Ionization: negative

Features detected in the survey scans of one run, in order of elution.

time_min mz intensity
17.45 791.184 8.1e0
17.45 146.959 6.2e0
17.46 759.600 3.5e1
17.46 146.892 1.6e1
17.46 167.870 1.4e1
17.48 760.592 2.2e1
17.48 272.773 1.2e1
17.48 790.209 1.0e1
17.48 320.708 9.1e0
17.48 311.158 5.1e0
17.48 311.740 5.1e0
17.50 126.902 2.8e1
17.50 270.770 2.3e1
17.50 146.896 1.5e1
17.50 132.923 1.3e1
17.50 143.890 6.1e0
17.52 807.600 3.1e1
17.52 695.536 2.5e1
17.52 593.137 1.6e1
17.52 142.877 1.4e1
17.52 180.988 1.2e1
17.52 486.265 1.1e1
17.52 418.993 1.0e1
17.55 805.189 1.8e1
17.55 176.838 1.3e1
17.57 169.982 2.4e1
17.57 723.569 1.3e1
17.58 199.841 2.5e1
17.58 161.887 1.9e1
17.58 309.162 6.1e0
17.60 441.236 3.0e1
17.60 144.882 2.6e1
17.60 717.552 2.0e1
17.62 325.173 2.6e1
17.62 265.139 9.8e0
17.63 167.873 3.4e1
17.63 118.920 1.9e1
17.65 947.196 2.2e1
17.65 735.124 2.1e1
17.65 164.889 1.7e1
17.65 268.770 1.6e1
17.65 114.928 9.2e0
17.67 258.974 2.9e1
17.69 724.853 3.4e1
17.69 656.858 3.0e1
17.69 261.808 2.1e1
17.69 190.878 1.2e1
17.69 143.895 1.0e1
17.70 1054.689 7.6e0
17.72 759.589 3.5e1
17.72 761.603 1.6e1
17.72 179.004 1.3e1
17.74 129.971 3.2e1
17.74 790.188 1.5e1
17.74 709.551 1.0e1
17.75 169.982 1.4e1
17.77 593.144 2.5e1
17.77 114.932 1.5e1
17.91 498.691 3.3e1
17.91 261.822 2.7e1
17.96 140.895 3.2e1
17.96 142.891 3.1e1
17.97 858.432 3.0e1
17.97 240.857 3.0e1
17.97 260.812 2.5e1
17.99 544.575 3.3e1
17.99 163.886 3.1e1
17.99 261.816 2.5e1
18.01 649.483 3.5e1
18.01 488.656 3.2e1
18.01 163.882 3.0e1
18.01 621.526 3.0e1
18.01 955.301 2.5e1
18.03 219.825 3.4e1
18.03 790.414 3.3e1
18.03 839.384 2.8e1
18.03 318.747 2.7e1
18.03 883.286 2.5e1
18.04 823.385 3.4e1
18.04 249.803 2.9e1
18.04 692.462 2.8e1
18.04 624.549 2.7e1
18.06 430.650 3.2e1
18.06 352.840 3.2e1
18.06 166.885 3.0e1
18.08 148.894 2.9e1
18.09 215.821 2.5e1
18.11 582.552 3.1e1
18.11 220.826 2.2e1
18.13 438.662 3.5e1
18.14 443.657 3.5e1
18.14 580.550 3.3e1
18.14 703.497 3.2e1
18.14 354.712 2.6e1
18.16 650.504 3.0e1
18.18 737.466 3.3e1
18.18 743.472 2.7e1
18.18 380.718 2.6e1
18.20 312.781 3.1e1
18.20 394.818 2.3e1
18.20 259.820 2.0e1
18.21 655.492 3.2e1
18.21 658.488 3.1e1
18.21 407.703 3.0e1
18.21 554.606 2.8e1
18.21 475.647 2.6e1
18.21 536.702 2.5e1
18.21 189.882 1.9e1
18.23 187.884 3.4e1
18.23 552.602 2.9e1
18.23 548.597 2.2e1
18.25 600.563 3.1e1
18.25 607.633 3.0e1
18.25 456.667 2.9e1
18.25 396.820 2.9e1
18.25 216.820 2.7e1
18.25 550.582 2.7e1
18.25 450.755 2.4e1
18.26 441.664 3.0e1
18.26 392.815 2.9e1
18.26 163.883 2.7e1
18.26 746.463 2.3e1
18.26 145.891 1.9e1
18.28 186.881 1.5e1
18.30 440.670 2.8e1
18.30 503.604 2.4e1
18.30 166.888 2.2e1
18.30 532.588 2.0e1
18.31 436.654 3.5e1
18.31 601.564 2.6e1
18.31 380.710 2.3e1
18.33 502.594 3.0e1
18.33 442.665 2.6e1
18.35 407.694 2.8e1
18.35 410.709 2.4e1
18.35 215.820 1.3e1
18.37 507.611 3.0e1
18.37 597.555 2.2e1
18.37 466.651 1.5e1
18.38 247.931 2.8e1
18.40 319.760 2.4e1
18.40 437.645 2.4e1
18.40 748.498 2.3e1
18.40 379.702 2.2e1
18.42 445.667 3.4e1
18.42 454.664 3.0e1
18.42 668.545 2.5e1
18.42 272.786 2.0e1
18.42 514.590 1.8e1
18.42 381.699 1.5e1
18.43 359.703 3.4e1
18.43 358.712 3.0e1
18.43 757.482 2.5e1
18.43 716.491 1.9e1
18.45 665.485 2.8e1
18.45 752.456 2.6e1
18.47 517.606 2.7e1
18.47 166.885 2.1e1
18.47 730.497 2.1e1
18.47 340.846 1.8e1
18.48 433.654 2.6e1
18.48 667.496 1.8e1
18.48 403.704 1.8e1
18.48 243.855 1.5e1
18.48 621.529 1.4e1
18.50 394.820 3.0e1
18.50 396.688 2.6e1
18.50 500.599 1.8e1
18.50 608.649 1.3e1
18.52 144.890 2.7e1
18.52 322.747 1.7e1
18.54 184.883 2.0e1
18.54 482.692 2.0e1
18.54 548.579 1.9e1
18.55 396.821 2.9e1
18.55 634.570 2.4e1
18.55 538.688 2.4e1
18.55 538.578 1.6e1
18.57 455.662 2.3e1
18.57 504.597 2.2e1
18.57 377.690 1.8e1
18.57 142.892 1.8e1
18.59 448.655 3.4e1
18.59 240.858 3.0e1
18.59 506.603 3.0e1
18.59 407.700 2.6e1
18.59 368.712 2.5e1
18.59 244.847 1.9e1
18.59 202.892 1.9e1
18.59 188.877 1.6e1
18.59 497.619 1.6e1
18.60 502.596 2.2e1
18.60 148.896 1.7e1
18.62 507.595 3.0e1
18.62 405.709 2.0e1
18.62 457.670 1.2e1
18.62 711.556 1.1e1
18.64 444.663 2.2e1
18.64 750.491 2.0e1
18.65 398.693 2.7e1
18.65 270.790 2.2e1
18.65 588.568 2.1e1
18.65 274.792 2.0e1
18.65 102.949 1.8e1
18.67 396.813 2.9e1
18.67 536.701 1.9e1
18.69 450.661 3.1e1
18.69 404.694 2.3e1
18.69 242.857 2.1e1
18.69 601.561 1.8e1
18.69 598.544 1.8e1
18.69 192.882 1.6e1
18.71 367.709 3.1e1
18.71 312.772 2.7e1
18.71 140.895 2.4e1
18.71 276.789 2.0e1
18.71 163.882 1.9e1
18.71 396.824 1.9e1
18.71 483.675 1.8e1
18.71 578.559 1.4e1
18.71 416.675 1.2e1
18.72 640.589 2.3e1
18.72 514.603 1.9e1
18.72 739.452 1.7e1
18.76 586.566 2.3e1
18.76 184.883 2.0e1
18.76 552.611 1.8e1
18.76 579.551 1.2e1
18.77 298.780 3.1e1
18.77 519.583 2.0e1
18.77 379.697 1.9e1
18.77 222.821 1.6e1
18.77 419.678 1.4e1
18.79 558.618 2.0e1
18.79 599.564 1.8e1
18.81 508.591 2.3e1
18.81 187.880 2.2e1
18.81 294.789 1.1e1
18.82 673.553 3.0e1
18.82 358.706 2.8e1
18.82 220.823 2.3e1
18.82 377.694 2.2e1
18.82 270.785 1.8e1
18.82 639.586 1.6e1
18.84 314.774 1.9e1
18.84 285.770 1.3e1
18.84 539.699 1.3e1
18.86 429.784 2.0e1
18.88 626.554 2.5e1
18.88 240.855 2.5e1
18.88 439.665 1.6e1
18.88 216.823 1.5e1
18.88 258.815 1.5e1
18.89 538.707 2.0e1
18.89 217.821 1.6e1
18.89 148.898 1.4e1
18.91 438.666 3.1e1
18.91 592.556 2.4e1
18.91 309.776 2.1e1
18.91 671.578 2.1e1
18.91 214.823 1.7e1
18.91 667.518 1.6e1
18.94 359.707 2.8e1
18.94 296.782 2.7e1
18.94 137.001 2.6e1
18.94 684.607 1.1e1
18.96 455.666 1.9e1
18.98 240.859 3.3e1
18.98 596.562 2.9e1
18.98 246.850 2.4e1
18.98 188.878 1.9e1
18.98 591.552 1.9e1
18.98 712.506 1.4e1
18.99 362.709 3.4e1
18.99 368.722 2.5e1
19.01 446.661 2.5e1
19.01 400.690 2.2e1
19.01 270.791 2.1e1
19.01 668.531 1.9e1
19.01 541.598 1.7e1
19.01 319.760 1.6e1
19.01 306.865 8.6e0
19.03 187.884 1.3e1
19.05 527.688 2.2e1
19.05 218.823 2.1e1
19.05 379.711 1.9e1
19.06 531.693 1.8e1
19.06 245.809 1.3e1
19.08 217.822 1.9e1
19.08 429.797 1.4e1
19.10 486.661 2.6e1
19.10 274.792 1.7e1
19.10 455.664 1.3e1
19.11 510.610 3.0e1
19.11 166.888 1.8e1
19.11 243.856 1.6e1
19.13 391.812 2.6e1
19.13 270.858 2.1e1
19.13 506.596 1.6e1
19.13 145.896 1.2e1
19.15 509.608 2.5e1
19.15 672.519 1.6e1
19.16 360.712 2.9e1
19.16 508.597 2.6e1
19.16 451.661 2.5e1
19.18 532.699 2.2e1
19.18 790.516 1.1e1
19.20 394.818 2.7e1
19.20 739.473 9.4e0
19.22 220.822 3.1e1
19.22 309.772 2.5e1
19.22 504.595 1.9e1
19.22 521.586 1.6e1
19.23 218.818 2.1e1
19.23 222.819 1.7e1
19.23 146.932 1.6e1
19.23 441.660 1.6e1
19.25 340.857 2.0e1
19.27 296.784 3.1e1
19.27 406.696 1.8e1
19.27 276.788 1.7e1
19.27 322.742 1.5e1
19.27 397.704 1.5e1
19.28 102.932 1.7e1
19.28 435.645 1.1e1
19.30 446.667 2.4e1
19.30 400.699 1.6e1
19.32 202.891 1.9e1
19.33 507.596 1.9e1
19.33 184.886 1.4e1
19.33 403.704 1.3e1
19.33 326.908 1.1e1
19.33 389.813 9.7e0
19.37 444.680 2.2e1
19.37 143.893 2.1e1
19.37 148.895 1.7e1
19.37 628.562 1.2e1
19.37 192.880 1.2e1
19.39 455.671 2.2e1
19.39 142.891 1.5e1
19.42 529.691 2.0e1
